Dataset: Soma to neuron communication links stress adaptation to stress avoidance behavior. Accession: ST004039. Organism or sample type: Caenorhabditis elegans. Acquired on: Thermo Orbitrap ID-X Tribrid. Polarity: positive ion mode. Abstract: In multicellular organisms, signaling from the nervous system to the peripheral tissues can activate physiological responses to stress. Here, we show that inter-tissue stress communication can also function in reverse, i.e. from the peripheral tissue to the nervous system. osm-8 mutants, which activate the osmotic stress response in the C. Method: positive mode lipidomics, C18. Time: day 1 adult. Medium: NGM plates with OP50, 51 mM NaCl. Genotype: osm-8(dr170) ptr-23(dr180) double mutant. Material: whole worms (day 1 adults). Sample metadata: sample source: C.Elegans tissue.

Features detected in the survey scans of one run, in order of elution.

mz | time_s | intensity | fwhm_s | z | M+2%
364.2330 | 599 | 3.2e5 | 26 | - | -
404.2643 | 599 | 2.7e5 | 30 | - | -
448.2905 | 599 | 2.6e5 | 26 | 1 | -
334.2224 | 599 | 2.5e5 | 26 | - | -
408.2592 | 599 | 2.5e5 | 20 | - | -
360.2381 | 599 | 2.2e5 | 30 | - | -
742.5382 | 599 | 2.2e5 | 14 | 1 | -
464.2852 | 599 | 1.9e5 | 23 | - | -
432.2955 | 599 | 1.9e5 | 18 | 1 | -
374.2537 | 599 | 1.7e5 | 26 | - | -
462.3062 | 599 | 1.6e5 | 30 | - | -
688.4911 | 600 | 5.7e5 | 9 | 1 | -
790.5379 | 600 | 3.8e5 | 8 | 1 | -
752.5219 | 600 | 1.6e5 | 14 | - | -
418.2799 | 600 | 1.6e5 | 21 | - | -
726.5070 | 602 | 1.6e6 | 12 | 1 | 11
640.5878 | 602 | 3.1e5 | 9 | 1 | -
858.6006 | 602 | 1.6e5 | 9 | 1 | -
703.5748 | 603 | 9.2e5 | 9 | 1 | 11
778.5361 | 603 | 3.9e5 | 14 | 1 | -
814.6074 | 603 | 3.1e5 | 11 | 1 | -
1470.0544 | 603 | 1.8e5 | 9 | 1 | -
1488.1002 | 605 | 1.9e6 | 8 | 1 | 42
802.6064 | 605 | 1.4e6 | 11 | 1 | 12
1482.0534 | 605 | 1.2e6 | 8 | 1 | 43
767.5364 | 605 | 8.5e5 | 15 | - | -
1476.0064 | 605 | 5.6e5 | 8 | 1 | 46
706.5388 | 605 | 4.4e5 | 11 | - | -
760.4880 | 605 | 4.0e5 | 9 | 1 | -
1494.0524 | 605 | 1.9e5 | 8 | 1 | -
841.5696 | 606 | 5.5e5 | 9 | 1 | 21
730.5381 | 608 | 5.8e5 | 12 | 1 | -
782.5217 | 608 | 4.1e5 | 11 | 1 | -
782.5312 | 608 | 3.3e5 | 12 | - | -
782.5081 | 608 | 2.1e5 | 11 | 1 | -
840.6220 | 609 | 1.7e6 | 14 | 1 | 15
427.2513 | 609 | 5.3e5 | 11 | 1 | 11
604.3698 | 609 | 4.5e5 | 11 | 1 | -
587.3437 | 609 | 3.2e5 | 9 | 1 | -
764.5682 | 609 | 1.8e5 | 8 | - | -
786.5039 | 611 | 4.3e5 | 9 | 1 | -
735.6010 | 612 | 4.9e5 | 11 | 1 | -
852.6219 | 614 | 1.6e6 | 12 | 1 | 17
794.6176 | 614 | 4.3e5 | 12 | - | -
794.5300 | 614 | 3.1e5 | 12 | - | -
881.6735 | 614 | 1.6e5 | 11 | 1 | -
792.5514 | 618 | 1.0e6 | 12 | 1 | -
880.5904 | 618 | 2.3e5 | 9 | 1 | -
752.5223 | 620 | 1.1e6 | 12 | 1 | -
828.6221 | 620 | 8.1e5 | 12 | 1 | -
664.4914 | 623 | 6.6e5 | 9 | 1 | -
808.6244 | 623 | 4.2e5 | 18 | 1 | -
714.5069 | 624 | 6.2e5 | 11 | 1 | 12
733.5852 | 626 | 6.7e5 | 9 | 1 | -
726.5073 | 626 | 3.6e5 | 11 | 1 | -
895.6898 | 626 | 2.5e5 | 18 | 1 | -
503.8870 | 626 | 2.4e5 | 9 | 2 | -
1006.7663 | 626 | 2.3e5 | 9 | 1 | 30
925.6997 | 626 | 1.7e5 | 11 | 1 | -
740.5226 | 627 | 1.4e6 | 18 | 1 | -
819.5742 | 627 | 3.6e5 | 9 | 2 | -
846.5400 | 627 | 2.3e5 | 14 | 1 | -
1223.3650 | 627 | 2.0e5 | 8 | 2 | -
706.5382 | 629 | 1.0e6 | 9 | 1 | 11
851.6344 | 629 | 3.5e5 | 8 | 1 | -
1484.0685 | 629 | 2.9e5 | 8 | 1 | 54
730.5378 | 630 | 3.5e5 | 9 | 1 | -
746.6509 | 630 | 3.4e5 | 8 | 1 | -
790.5730 | 630 | 2.3e5 | 8 | 1 | -
768.5541 | 632 | 4.5e5 | 11 | 1 | -
1446.0529 | 632 | 2.5e5 | 8 | 1 | -
755.5392 | 634 | 6.0e5 | 18 | 1 | -
791.6098 | 634 | 3.7e5 | 18 | - | -
805.5722 | 634 | 3.5e5 | 9 | - | -
852.6215 | 634 | 3.0e5 | 17 | - | -
423.4197 | 634 | 2.1e5 | 6 | - | -
763.0534 | 634 | 1.7e5 | 12 | - | -
770.6151 | 635 | 1.1e6 | 11 | 1 | -
790.5380 | 635 | 8.8e5 | 11 | 1 | -
770.6060 | 635 | 7.6e5 | 12 | 1 | -
1464.1002 | 635 | 6.7e5 | 11 | 1 | 46
782.0603 | 635 | 3.9e5 | 9 | - | -
770.5087 | 635 | 3.7e5 | 12 | 1 | -
857.6747 | 635 | 3.0e5 | 11 | 1 | -
770.6418 | 635 | 2.5e5 | 8 | - | -
871.6891 | 635 | 2.1e5 | 11 | 1 | -
887.6833 | 635 | 1.7e5 | 12 | 1 | -
808.5222 | 637 | 2.7e5 | 23 | - | -
732.5106 | 637 | 2.6e5 | 14 | 1 | -
770.5326 | 638 | 8.9e5 | 14 | 1 | -
1470.1929 | 638 | 3.1e5 | 11 | 1 | 60
737.6406 | 640 | 1.2e6 | 9 | - | -
904.5904 | 640 | 2.0e5 | 9 | 1 | -
853.6243 | 640 | 1.9e5 | 14 | - | -
732.5192 | 640 | 1.8e5 | 12 | - | -
760.6282 | 641 | 8.3e5 | 8 | 1 | 8
790.6067 | 641 | 6.8e5 | 20 | - | -
1484.0692 | 643 | 3.3e5 | 9 | 1 | 44
408.2591 | 644 | 2.1e5 | 21 | - | -
736.4887 | 644 | 1.8e5 | 8 | - | -
